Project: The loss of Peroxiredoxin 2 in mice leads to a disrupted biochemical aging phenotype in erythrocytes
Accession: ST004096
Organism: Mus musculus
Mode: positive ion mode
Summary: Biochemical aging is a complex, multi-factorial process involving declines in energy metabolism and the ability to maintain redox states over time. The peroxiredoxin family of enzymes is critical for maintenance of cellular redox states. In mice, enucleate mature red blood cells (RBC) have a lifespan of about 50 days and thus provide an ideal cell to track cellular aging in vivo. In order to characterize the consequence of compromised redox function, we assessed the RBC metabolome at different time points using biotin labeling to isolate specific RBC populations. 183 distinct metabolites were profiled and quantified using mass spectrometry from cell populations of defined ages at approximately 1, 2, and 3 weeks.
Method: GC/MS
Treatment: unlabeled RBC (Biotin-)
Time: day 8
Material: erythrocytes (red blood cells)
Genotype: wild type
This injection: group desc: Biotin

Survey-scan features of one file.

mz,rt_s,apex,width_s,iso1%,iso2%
266.1,951,7.2e4,3,-,-
264.7,951,8.7e4,1,-,-
102.9,951,7.3e4,3,-,-
401.1,951,6.4e4,1,-,-
146.4,952,1.0e5,6,-,-
72.1,952,1.2e5,3,-,-
177.1,952,1.0e5,2,-,-
431.2,952,7.6e4,2,-,-
415.2,952,7.4e4,4,-,-
59.1,952,1.4e5,2,-,-
135.1,952,9.9e4,4,18,-
134.0,952,8.2e4,2,-,-
430.6,952,6.2e4,2,-,-
354.9,953,1.6e5,2,-,-
192.0,953,1.0e5,3,-,-
163.0,953,8.1e4,2,-,-
340.2,953,1.2e5,3,-,-
89.1,953,7.0e4,1,-,-
195.1,954,8.1e4,1,-,-
328.2,954,6.5e4,3,-,-
205.4,954,1.0e5,1,-,-
430.1,955,1.2e5,2,-,-
280.5,955,2.0e5,2,-,-
177.1,955,9.8e4,2,-,-
178.9,955,7.0e4,3,-,-
239.2,955,7.9e4,1,19,-
324.3,955,6.6e4,2,-,-
326.1,956,1.0e5,4,-,-
339.9,956,7.1e4,2,-,-
344.1,956,6.4e4,1,28,-
133.3,956,1.1e5,2,-,-
253.1,956,8.5e4,5,-,-
284.3,956,6.6e4,2,-,-
148.9,957,6.3e4,2,-,-
264.6,957,9.2e4,1,-,-
416.1,957,7.3e4,3,-,-
105.0,958,6.9e4,2,-,-
251.0,958,8.3e4,4,-,-
265.1,958,1.9e5,4,-,-
146.1,958,9.1e4,2,-,-
297.1,959,6.5e4,2,-,-
190.0,959,6.4e4,2,-,-
415.1,959,9.2e4,4,-,-
131.1,959,6.8e4,4,-,-
431.1,959,6.5e4,3,36,-
415.2,959,1.4e5,2,-,-
146.6,960,2.5e5,5,-,-
97.0,960,1.0e5,2,-,-
204.2,960,9.2e4,5,-,-
145.1,960,7.4e4,2,-,-
177.3,960,6.6e4,2,-,-
280.2,960,1.2e5,7,-,-
119.0,960,9.8e4,6,-,-
356.1,960,8.7e4,2,-,-
401.1,960,7.2e4,5,-,-
177.0,960,1.2e5,3,-,-
284.3,960,7.0e4,1,-,-
339.7,960,6.5e4,6,-,-
190.5,961,1.3e5,1,-,-
210.1,961,1.1e5,1,-,-
179.1,961,7.6e4,1,-,-
87.2,961,6.3e4,1,-,-
342.8,961,1.0e5,4,-,-
268.2,961,1.0e5,4,-,-
205.2,961,1.4e5,13,-,-
192.2,961,1.4e5,3,-,-
357.1,961,8.2e4,2,-,-
104.9,961,7.2e4,1,8,-
194.0,961,6.7e4,1,-,-
95.2,961,9.4e4,2,-,-
204.6,961,6.2e4,2,-,-
59.1,963,8.3e4,4,-,-
117.0,963,6.7e4,3,-,-
194.1,963,7.7e4,6,-,-
102.9,963,7.0e4,4,-,-
431.2,963,6.7e4,3,-,-
205.8,964,1.7e5,2,-,-
72.0,964,9.2e4,3,-,-
193.9,964,8.2e4,2,-,-
325.6,964,1.4e5,2,-,-
194.7,964,7.8e4,1,-,-
191.5,965,9.7e4,1,-,-
222.2,965,7.8e4,2,-,-
253.1,965,7.2e4,4,-,-
326.2,965,8.0e4,3,-,-
204.7,966,8.4e4,2,-,-
280.1,967,1.0e5,3,-,-
340.2,967,9.2e4,4,-,-
134.2,967,8.0e4,3,-,-
148.1,967,1.5e5,3,-,-
340.6,967,1.7e5,2,-,-
146.6,967,1.4e5,2,-,-
135.3,967,6.7e4,3,-,-
115.0,968,7.5e4,2,-,-
197.2,968,8.9e4,3,-,-
146.0,968,7.8e4,3,-,-
254.2,968,6.6e4,2,-,-
268.2,968,7.9e4,2,-,-
162.7,968,6.3e4,3,-,-
266.6,969,6.7e4,2,-,-
72.3,969,2.2e5,4,-,-
265.6,969,8.2e4,2,-,-
249.2,969,8.0e4,1,-,-
131.0,969,8.5e4,2,-,-
203.5,969,8.0e4,2,-,-
251.0,969,1.3e5,2,-,-
149.1,970,1.1e5,6,-,-
251.2,970,1.0e5,2,-,-
284.1,970,7.9e4,2,-,-
279.1,970,7.1e4,6,-,-
325.3,970,6.4e4,2,-,-
117.2,970,7.9e4,2,-,-
326.7,971,1.2e5,3,-,-
96.1,971,2.0e5,16,-,-
192.1,971,1.3e5,10,-,-
190.3,971,1.1e5,2,-,-
194.1,971,7.4e4,1,-,-
204.4,971,6.9e4,6,-,-
205.3,971,1.5e5,12,-,-
119.1,971,8.4e4,2,-,-
222.0,971,6.6e4,2,-,-
339.8,971,6.2e4,1,-,-
220.7,972,8.9e4,1,-,-
70.9,972,6.4e4,2,-,-
266.1,973,9.5e4,3,-,-
328.0,973,8.1e4,4,-,-
77.1,973,8.1e4,2,-,-
163.1,973,7.5e4,2,-,-
503.0,973,6.4e4,4,-,-
96.5,973,9.1e4,1,-,-
354.2,973,6.9e4,1,-,-
267.1,974,2.2e5,3,-,-
326.0,974,9.6e4,2,-,-
103.0,974,6.3e4,1,-,-
195.2,974,6.2e4,1,-,-
146.4,974,9.2e4,3,-,-
428.6,975,9.9e4,2,-,-
135.2,975,6.5e4,1,-,-
135.0,975,1.1e5,9,-,-
97.0,975,8.8e4,1,-,-
131.3,975,7.3e4,2,-,-
295.1,975,6.3e4,5,26,-
415.1,976,1.2e5,1,-,-
204.4,976,8.8e4,5,-,-
279.3,976,6.6e4,4,-,-
219.1,976,6.5e4,3,-,-
190.2,976,8.6e4,6,-,-
253.0,976,8.2e4,1,-,-
130.9,977,6.8e4,2,-,-
253.3,977,8.4e4,2,-,-
179.1,977,8.3e4,2,-,-
72.4,977,2.9e5,2,-,-
326.0,977,9.1e4,3,-,-
399.1,978,8.4e4,1,-,-
430.1,978,8.0e4,4,-,-
251.1,978,8.3e4,1,-,-
177.3,978,7.7e4,2,-,-
204.9,978,1.1e5,2,-,-
71.3,978,6.9e4,2,-,-
194.0,979,1.1e5,4,-,-
102.8,979,8.2e4,2,-,-
145.6,979,6.4e4,4,-,-
146.3,979,1.2e5,2,-,-
119.1,979,8.9e4,3,-,-
59.2,979,8.0e4,3,-,-
340.3,979,1.1e5,4,-,-
431.2,979,9.7e4,2,-,-
165.1,979,7.0e4,1,-,-
343.0,980,1.3e5,7,-,-
248.8,980,8.1e4,2,-,-
401.0,980,7.8e4,6,-,-
250.4,980,6.6e4,2,-,-
205.3,980,1.5e5,7,-,-
222.3,980,6.1e4,3,-,-
355.2,981,1.8e5,4,-,-
279.8,981,1.5e5,2,-,-
193.3,981,1.1e5,3,-,-
178.0,981,7.9e4,2,-,-
119.0,981,7.0e4,4,-,-
416.2,981,6.4e4,1,-,-
328.1,981,6.2e4,3,-,-
206.3,981,2.9e5,5,-,-
162.7,981,6.2e4,2,-,-
77.1,981,7.2e4,1,-,-
429.4,982,1.3e5,1,-,-
146.1,982,1.1e5,3,-,-
503.2,982,7.4e4,1,44,-
163.1,982,7.3e4,4,-,-
253.0,982,6.2e4,2,-,-
205.9,982,1.9e5,3,-,-
326.8,982,1.3e5,4,-,-
223.1,983,6.2e4,2,-,-
134.9,983,9.0e4,3,-,-
401.3,983,8.8e4,3,-,-
189.4,983,6.4e4,3,-,-
72.4,983,2.9e5,1,-,-
129.3,983,1.0e5,1,-,-
95.7,984,2.0e5,2,-,-
128.9,984,1.3e5,2,-,-
431.2,984,1.1e5,2,-,-
132.5,984,9.9e4,2,-,-
117.2,984,7.9e4,2,-,-
326.1,984,7.9e4,2,-,-
430.1,984,7.8e4,7,-,-
204.4,984,1.2e5,3,-,-
134.1,984,7.0e4,2,-,-
93.0,984,6.2e4,1,-,-
221.4,985,8.9e4,3,-,-
197.2,985,7.8e4,2,-,-
210.1,985,7.7e4,3,-,-
356.0,985,7.5e4,5,-,-
192.9,985,2.0e5,3,-,-
355.0,985,1.7e5,2,-,-
55.1,985,6.6e4,3,-,-
400.4,986,6.8e4,2,-,-
103.1,986,6.2e4,3,-,-
340.3,987,1.3e5,1,-,-
253.1,987,8.0e4,1,-,-
280.3,987,1.4e5,5,-,-
96.9,987,6.7e4,2,-,-
105.0,987,6.3e4,1,-,-
190.6,987,2.3e5,2,-,-
264.6,987,1.0e5,4,-,-
179.2,987,9.7e4,2,-,-
222.0,987,7.2e4,2,-,-
149.1,988,1.0e5,4,-,-
326.1,988,9.8e4,5,-,-
280.6,988,2.9e5,1,-,-
239.1,988,6.3e4,1,23,-
204.9,988,1.4e5,7,-,-
266.2,988,8.0e4,4,-,-
357.2,988,6.5e4,2,-,-
131.1,988,7.5e4,3,-,-
219.1,989,6.6e4,3,-,-
340.7,989,2.3e5,1,-,-
194.1,989,6.9e4,2,-,-
103.0,989,6.9e4,2,-,-
327.0,989,1.9e5,4,-,-
121.1,989,6.9e4,2,-,-
133.0,990,2.6e5,8,-,-
414.8,990,8.7e4,4,-,-
96.0,990,2.7e5,11,-,-
205.7,990,1.9e5,6,-,-
265.1,990,1.3e5,14,-,-
71.8,990,1.1e5,2,-,-
428.7,990,9.6e4,5,-,-
279.3,990,7.0e4,3,-,-
163.0,990,6.9e4,1,-,-
355.5,990,6.2e4,1,-,-
146.0,991,1.2e5,1,-,-
195.2,991,6.4e4,1,-,-
77.0,991,7.7e4,11,-,-
194.1,991,7.2e4,1,-,-
339.2,991,6.9e4,1,-,-
266.4,991,6.8e4,1,-,-
78.1,991,6.3e4,2,-,-
72.0,992,1.0e5,2,-,-
133.2,992,2.3e5,3,-,-
149.1,992,8.6e4,3,-,-
327.6,993,8.0e4,3,-,-
268.1,993,8.0e4,1,-,-
55.1,993,6.6e4,2,-,-
134.2,993,6.4e4,2,-,-
197.2,994,6.9e4,3,-,-
146.5,994,1.2e5,3,-,-
162.7,994,6.4e4,2,-,-
96.3,994,1.5e5,2,-,-
430.0,994,9.6e4,2,-,-
210.2,994,8.8e4,3,-,-
310.8,994,8.0e4,1,-,-
278.5,994,6.4e4,2,-,-
400.5,994,6.8e4,1,-,-
74.7,995,1.2e5,2,-,-
145.4,995,6.6e4,2,-,-
119.2,995,8.7e4,1,-,-
105.1,995,7.6e4,1,-,-
176.3,995,6.9e4,1,-,-
189.2,995,6.6e4,2,-,-
280.4,995,1.9e5,1,-,-
59.1,995,8.4e4,11,-,-
401.0,995,7.2e4,2,-,-
249.0,995,1.3e5,3,-,-
415.2,995,9.7e4,4,-,-
340.6,996,1.8e5,2,-,-
278.0,996,6.9e4,2,-,-
81.0,996,6.4e4,3,-,-
135.1,996,1.5e5,3,-,-
146.1,997,1.0e5,2,-,-
329.1,997,6.5e4,1,-,-
340.1,998,9.4e4,2,-,-
326.7,998,8.0e4,2,-,-
328.0,998,6.2e4,1,-,-
189.0,998,6.2e4,2,-,-
103.3,998,6.4e4,2,-,-
146.5,999,1.9e5,2,-,-
145.2,999,6.7e4,4,-,-
204.9,999,1.2e5,5,-,-
279.2,999,6.7e4,2,-,-
280.4,999,1.4e5,1,-,-
119.1,999,1.1e5,1,-,-
353.1,1000,9.8e4,1,-,-
503.2,1000,6.6e4,1,-,-
96.8,1000,6.5e4,3,-,-
87.1,1000,6.5e4,1,-,-
192.1,1000,1.4e5,3,-,-
222.0,1000,7.3e4,2,-,-
57.1,1000,6.7e4,1,-,-
340.3,1000,8.2e4,1,-,-
149.2,1001,1.1e5,2,-,-
204.0,1001,1.0e5,3,-,-
248.8,1001,1.0e5,3,-,-
133.4,1001,9.7e4,3,-,-
415.1,1001,9.6e4,3,-,-
96.9,1001,7.7e4,1,-,-
194.1,1001,7.0e4,6,-,-
253.1,1002,9.0e4,1,-,-
72.1,1002,1.5e5,4,-,-
210.1,1002,8.1e4,5,-,-
193.1,1002,2.4e5,21,-,-
148.1,1002,1.2e5,27,-,-
342.1,1002,2.1e5,4,-,-
266.3,1002,7.6e4,3,-,-
145.9,1002,7.1e4,1,-,-
204.3,1003,1.5e5,1,-,-
190.3,1003,9.0e4,3,-,-
387.1,1003,6.5e4,1,-,-
205.3,1003,1.7e5,5,-,-
326.2,1003,1.1e5,2,-,-
268.1,1003,7.9e4,2,-,-
357.2,1003,6.5e4,2,-,-
96.3,1003,1.6e5,3,-,-
280.1,1003,1.1e5,3,-,-
253.2,1004,8.0e4,1,-,-
117.0,1004,9.0e4,2,-,-
325.9,1004,6.7e4,2,-,-
279.4,1004,9.8e4,1,-,-
195.2,1004,6.4e4,5,-,-
149.2,1005,6.2e4,2,-,-
205.5,1005,1.5e5,2,-,-
343.0,1005,1.0e5,5,-,-
401.1,1005,6.7e4,2,43,-
219.2,1005,6.6e4,1,-,-
204.7,1005,9.9e4,4,-,-
96.0,1006,1.8e5,4,-,-
148.9,1006,7.6e4,3,-,-
339.3,1006,6.9e4,1,-,-
119.1,1006,8.3e4,2,-,-
253.0,1007,8.4e4,2,-,-
249.1,1007,1.2e5,2,-,-
95.4,1007,9.1e4,1,-,-
197.2,1008,7.8e4,2,-,-
356.1,1008,6.9e4,7,-,-
77.0,1008,6.4e4,2,-,-
97.0,1008,7.5e4,1,-,-
279.0,1008,6.6e4,4,-,-
96.1,1009,2.1e5,3,-,-
265.3,1009,9.4e4,3,-,-
202.9,1009,6.5e4,1,-,-
83.2,1009,6.4e4,1,-,-
146.4,1009,1.4e5,2,-,-
340.3,1009,9.3e4,3,-,-
190.5,1010,1.2e5,2,-,-
253.0,1010,6.9e4,2,-,-
89.1,1010,6.3e4,1,-,-
103.1,1010,6.4e4,2,-,-
223.0,1010,7.1e4,2,-,-
329.0,1010,6.3e4,4,-,-
399.2,1010,6.3e4,3,-,-
95.9,1011,2.8e5,2,-,-
132.2,1011,9.0e4,2,-,-
326.1,1011,9.1e4,4,-,-
251.1,1011,8.2e4,4,-,-
205.3,1011,1.7e5,3,-,-
134.2,1011,6.5e4,6,-,-
414.7,1011,7.4e4,2,-,-
325.1,1012,1.9e5,13,-,-
264.7,1012,1.1e5,1,-,-
96.2,1012,2.1e5,4,-,-
415.2,1012,8.2e4,2,-,-
117.1,1012,6.4e4,1,-,-
280.5,1013,2.1e5,1,-,-
149.1,1013,1.0e5,6,-,-
399.1,1013,7.0e4,2,-,-
72.2,1013,1.7e5,3,-,-
163.0,1013,1.0e5,1,-,-
75.1,1013,2.0e5,9,-,-
268.2,1013,7.0e4,3,-,-
205.5,1014,1.9e5,4,-,-
340.6,1014,1.8e5,1,-,-
59.0,1014,7.9e4,3,-,-
204.8,1014,1.4e5,3,-,-
96.8,1014,7.7e4,3,-,-
284.1,1014,6.7e4,3,-,-
133.1,1014,2.2e5,17,-,-
135.1,1015,9.7e4,4,-,-
340.0,1015,7.4e4,2,-,-
206.2,1015,3.0e5,3,-,-
190.2,1015,8.7e4,2,-,-
265.1,1015,1.6e5,3,-,-
266.2,1015,1.1e5,3,-,-
